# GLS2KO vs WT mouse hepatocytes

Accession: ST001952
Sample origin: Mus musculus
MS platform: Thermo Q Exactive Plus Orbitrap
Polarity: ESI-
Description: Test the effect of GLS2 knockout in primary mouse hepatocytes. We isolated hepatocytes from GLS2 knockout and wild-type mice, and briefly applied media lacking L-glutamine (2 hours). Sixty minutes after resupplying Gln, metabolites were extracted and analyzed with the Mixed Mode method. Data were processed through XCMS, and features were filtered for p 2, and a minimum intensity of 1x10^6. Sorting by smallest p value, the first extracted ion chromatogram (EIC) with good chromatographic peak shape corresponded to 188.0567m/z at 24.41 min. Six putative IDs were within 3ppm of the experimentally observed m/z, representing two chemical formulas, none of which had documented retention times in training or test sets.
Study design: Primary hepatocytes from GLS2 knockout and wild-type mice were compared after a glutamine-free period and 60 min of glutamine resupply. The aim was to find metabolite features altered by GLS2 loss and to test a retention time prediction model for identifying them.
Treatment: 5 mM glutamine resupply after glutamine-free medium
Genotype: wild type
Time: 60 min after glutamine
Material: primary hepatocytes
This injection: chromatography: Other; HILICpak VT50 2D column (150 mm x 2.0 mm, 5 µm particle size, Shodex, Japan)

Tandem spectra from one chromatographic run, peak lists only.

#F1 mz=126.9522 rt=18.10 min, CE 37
mass=126.9054;height=100
mass=127.0489;height=1

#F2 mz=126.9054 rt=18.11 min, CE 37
mass=126.9054;height=100

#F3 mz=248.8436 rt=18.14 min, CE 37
mass=98.9493;height=100
mass=112.9858;height=5
mass=126.9056;height=11
mass=248.8441;height=13

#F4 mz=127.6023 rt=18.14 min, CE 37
mass=52.0709;height=93
mass=65.8928;height=92
mass=72.9437;height=95
mass=78.0387;height=100

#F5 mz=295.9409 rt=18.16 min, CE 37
mass=126.9053;height=100
mass=146.0462;height=5
mass=295.9419;height=5

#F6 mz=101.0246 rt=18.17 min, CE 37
mass=84.9513;height=100

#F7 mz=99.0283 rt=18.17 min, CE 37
mass=82.9543;height=100

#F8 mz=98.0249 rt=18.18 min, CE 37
mass=51.4910;height=2
mass=56.7789;height=2
mass=65.2558;height=2
mass=67.4435;height=2
mass=71.3992;height=9
mass=87.9292;height=2
mass=92.2799;height=2
mass=98.0249;height=100

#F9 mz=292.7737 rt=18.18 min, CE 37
mass=55.9899;height=3
mass=105.1394;height=3
mass=126.9053;height=100
mass=292.7741;height=43

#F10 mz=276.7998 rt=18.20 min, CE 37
mass=126.9054;height=100
mass=276.8002;height=79

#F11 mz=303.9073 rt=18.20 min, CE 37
mass=126.9054;height=100
mass=168.0285;height=5
mass=215.9192;height=2
mass=236.0156;height=4

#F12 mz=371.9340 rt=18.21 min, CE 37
mass=126.9053;height=100

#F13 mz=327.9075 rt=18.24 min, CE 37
mass=126.9054;height=100

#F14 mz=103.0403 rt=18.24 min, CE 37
mass=59.0138;height=100
mass=66.1441;height=6
mass=103.0397;height=18

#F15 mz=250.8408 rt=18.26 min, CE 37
mass=60.7096;height=4
mass=69.1625;height=5
mass=72.4407;height=7
mass=74.3254;height=5
mass=100.9464;height=100
mass=127.2167;height=5
mass=159.4712;height=5
mass=199.4004;height=4
mass=245.5085;height=5
mass=250.8418;height=30

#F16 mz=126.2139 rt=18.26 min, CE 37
mass=69.6397;height=42
mass=71.7506;height=69
mass=71.7539;height=100
mass=82.0749;height=51
mass=126.2163;height=75

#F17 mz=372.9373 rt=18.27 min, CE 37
mass=71.0843;height=3
mass=71.0883;height=6
mass=126.9053;height=100

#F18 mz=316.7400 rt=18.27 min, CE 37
mass=55.1281;height=3
mass=126.9055;height=22
mass=149.9544;height=4
mass=184.3118;height=4
mass=316.7405;height=100

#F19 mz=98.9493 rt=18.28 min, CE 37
mass=82.9543;height=4
mass=98.9493;height=100

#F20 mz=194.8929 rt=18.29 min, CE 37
mass=71.3491;height=9
mass=97.3840;height=2
mass=126.9054;height=100
mass=194.8925;height=2

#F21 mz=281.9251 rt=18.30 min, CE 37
mass=88.0408;height=7
mass=126.9054;height=100
mass=132.0307;height=28
mass=281.9248;height=8

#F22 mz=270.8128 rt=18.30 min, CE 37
mass=126.9055;height=100

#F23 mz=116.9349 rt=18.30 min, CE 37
mass=73.0297;height=71
mass=94.9852;height=8
mass=116.9350;height=100

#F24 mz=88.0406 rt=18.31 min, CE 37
mass=72.2986;height=10
mass=88.0407;height=100

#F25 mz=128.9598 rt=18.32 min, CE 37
mass=59.6859;height=100
mass=89.6525;height=98

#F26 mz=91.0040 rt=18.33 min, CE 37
mass=58.9149;height=94
mass=71.0601;height=100
mass=73.0733;height=85
mass=79.1061;height=90
mass=84.1076;height=92
mass=87.9290;height=92

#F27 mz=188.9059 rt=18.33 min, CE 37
mass=59.1791;height=68
mass=59.2985;height=57
mass=72.6475;height=100
mass=178.1649;height=65

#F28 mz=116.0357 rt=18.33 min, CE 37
mass=61.3530;height=92
mass=62.1128;height=94
mass=78.3333;height=92
mass=81.3909;height=90
mass=92.1437;height=91
mass=110.6211;height=100

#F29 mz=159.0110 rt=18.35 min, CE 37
mass=53.2425;height=3
mass=59.6640;height=2
mass=84.4881;height=3
mass=99.5006;height=2
mass=101.0053;height=49
mass=101.1438;height=3
mass=155.2057;height=3
mass=159.0110;height=100

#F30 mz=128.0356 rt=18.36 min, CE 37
mass=128.0357;height=100
